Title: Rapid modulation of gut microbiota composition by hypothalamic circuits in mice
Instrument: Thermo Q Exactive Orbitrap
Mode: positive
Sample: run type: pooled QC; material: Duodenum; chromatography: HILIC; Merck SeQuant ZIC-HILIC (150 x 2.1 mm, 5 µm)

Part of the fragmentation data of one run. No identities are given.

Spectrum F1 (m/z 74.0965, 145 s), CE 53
> 30 %: 74.0965
5–30 %: 57.0701

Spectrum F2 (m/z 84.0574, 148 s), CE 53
> 30 %: 56.0500	56.9770

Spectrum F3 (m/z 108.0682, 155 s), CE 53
> 30 %: 92.0001	65.9851	60.0571	84.0949

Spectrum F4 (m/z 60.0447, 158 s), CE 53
> 30 %: 60.0447
5–30 %: 51.1965
≤ 5 %: 54.8071

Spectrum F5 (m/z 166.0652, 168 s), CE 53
> 30 %: 59.0625	61.0020	166.0655
5–30 %: 101.0332	73.0108	90.0001	148.0421	119.0568	92.0465	108.0106

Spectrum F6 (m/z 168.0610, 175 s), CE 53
> 30 %: 59.0625	62.9978	168.0610
5–30 %: 103.0290	150.0555	75.0064	121.0526	91.9956	150.0379	92.0465	110.0067	122.0604
≤ 5 %: 81.0210	64.0324

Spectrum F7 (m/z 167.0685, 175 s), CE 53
> 30 %: 60.0659	61.0020	167.0690	59.0625
5–30 %: 92.0050	74.0141	102.0368	90.0002	120.0598	91.9987	62.0013	108.0107	164.8372

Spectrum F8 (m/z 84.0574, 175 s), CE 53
> 30 %: 56.0497	71.8766

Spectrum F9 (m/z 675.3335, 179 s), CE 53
> 30 %: 162.0585	58.0655	58.9953
5–30 %: 99.0262	73.0108	675.3367	116.0531	145.0320	86.9900	91.9998
≤ 5 %: 88.0394	92.0057

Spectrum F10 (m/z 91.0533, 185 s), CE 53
> 30 %: 52.9221	89.2608	56.5445

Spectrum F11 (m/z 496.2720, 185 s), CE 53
> 30 %: 496.2650	126.0222	91.0543	105.0700
5–30 %: 478.2614	79.0543	67.0545	81.0699	159.1171	93.0700	95.0494	129.0702	107.0856	119.0854	128.0622	131.0855	95.0856	133.1013	141.0703	155.0858	55.0546	143.0858	117.0702	147.1169	157.1014	108.0112	115.0543	142.0776

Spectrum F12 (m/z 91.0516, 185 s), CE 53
> 30 %: 54.3422	80.6478	51.7146	50.0098

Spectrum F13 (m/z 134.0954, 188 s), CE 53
> 30 %: 92.0036	108.2010	89.0205	96.3833	92.4905	130.4597	58.9540	68.7355	88.4187

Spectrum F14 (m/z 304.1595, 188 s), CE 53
> 30 %: 91.0543
5–30 %: 58.0655	65.0388	212.2373

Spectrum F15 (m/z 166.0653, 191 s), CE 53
> 30 %: 59.0625	61.0020	166.0654
5–30 %: 101.0331	92.0035	73.0106	90.0000	119.0563	148.0424	92.0467	72.9676

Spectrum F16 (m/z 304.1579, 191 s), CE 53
> 30 %: 91.0543
5–30 %: 58.0655	65.0388	212.2374

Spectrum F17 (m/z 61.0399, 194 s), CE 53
> 30 %: 61.0400

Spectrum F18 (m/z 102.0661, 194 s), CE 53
> 30 %: 61.0400

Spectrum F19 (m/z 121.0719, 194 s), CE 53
> 30 %: 61.0400

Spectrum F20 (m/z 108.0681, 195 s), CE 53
> 30 %: 86.5304	66.3829	64.8071	64.3758

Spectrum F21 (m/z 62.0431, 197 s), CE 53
> 30 %: 62.0433	62.0370

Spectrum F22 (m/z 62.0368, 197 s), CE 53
> 30 %: 62.0433	62.0370

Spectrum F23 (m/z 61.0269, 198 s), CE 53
> 30 %: 61.0400

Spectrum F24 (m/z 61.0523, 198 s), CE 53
> 30 %: 61.0400

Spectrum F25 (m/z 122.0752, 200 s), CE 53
> 30 %: 61.0400	62.0433	62.0370

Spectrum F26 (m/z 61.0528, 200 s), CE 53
> 30 %: 61.0400

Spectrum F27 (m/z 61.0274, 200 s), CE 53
> 30 %: 61.0400

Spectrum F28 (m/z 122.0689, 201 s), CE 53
> 30 %: 61.0400	62.0433	62.0370

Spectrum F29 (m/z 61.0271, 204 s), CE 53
> 30 %: 61.0400

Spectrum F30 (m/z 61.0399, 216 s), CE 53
> 30 %: 61.0400

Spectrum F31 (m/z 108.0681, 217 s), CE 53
> 30 %: 93.1973	75.2527	90.2040	66.2869	56.1909

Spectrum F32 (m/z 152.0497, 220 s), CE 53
> 30 %: 61.0021	87.0176
5–30 %: 152.0500	105.0410	90.0002	124.1120	134.0262	108.0108	111.0202	79.0252	115.9639	93.0366	69.8799	69.0229

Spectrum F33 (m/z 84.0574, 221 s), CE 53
> 30 %: 67.4245	60.4413	56.0497	79.2390	57.1693	59.7747	74.8006	54.6296

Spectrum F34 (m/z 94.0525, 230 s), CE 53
> 30 %: 92.0006	52.0185
5–30 %: 76.1104	75.0021

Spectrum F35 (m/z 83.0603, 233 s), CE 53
> 30 %: 56.0499

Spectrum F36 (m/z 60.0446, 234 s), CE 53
> 30 %: 60.0447
5–30 %: 51.2558	53.9219	51.6077

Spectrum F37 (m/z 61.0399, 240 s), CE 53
> 30 %: 61.0400
≤ 5 %: 51.1186	52.1107	51.2473

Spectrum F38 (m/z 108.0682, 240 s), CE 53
> 30 %: 78.5525	78.2289	64.8755	67.8446

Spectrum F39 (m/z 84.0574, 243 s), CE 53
> 30 %: 64.8760	54.5923	57.1121	78.3375	57.0093	55.1332

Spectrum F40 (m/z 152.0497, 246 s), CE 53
> 30 %: 61.0018	92.0042	111.0201	87.0174	152.0498

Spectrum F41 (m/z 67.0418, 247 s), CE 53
> 30 %: 56.8869	64.2188	51.2314

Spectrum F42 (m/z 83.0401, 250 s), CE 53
> 30 %: 74.0963	59.9334	63.0174

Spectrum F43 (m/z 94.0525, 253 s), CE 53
> 30 %: 92.0045	65.3210
5–30 %: 57.1686	60.3763

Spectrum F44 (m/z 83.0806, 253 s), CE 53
> 30 %: 74.0964	68.9672

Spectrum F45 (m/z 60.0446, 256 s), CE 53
> 30 %: 60.0447
5–30 %: 50.0764	51.5639	52.6292	55.0677	54.3036

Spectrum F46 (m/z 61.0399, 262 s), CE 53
> 30 %: 61.0399
≤ 5 %: 59.2088

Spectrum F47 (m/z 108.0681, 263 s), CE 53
> 30 %: 92.0041	70.7734	51.5034

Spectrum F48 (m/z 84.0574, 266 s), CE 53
> 30 %: 56.0498	77.7078

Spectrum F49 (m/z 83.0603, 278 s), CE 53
> 30 %: 71.2830

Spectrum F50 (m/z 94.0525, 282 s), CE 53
> 30 %: 53.0264	50.1834	59.8691	69.7513	57.0174	55.7189

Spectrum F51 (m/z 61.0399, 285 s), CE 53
> 30 %: 61.0399
≤ 5 %: 50.8657
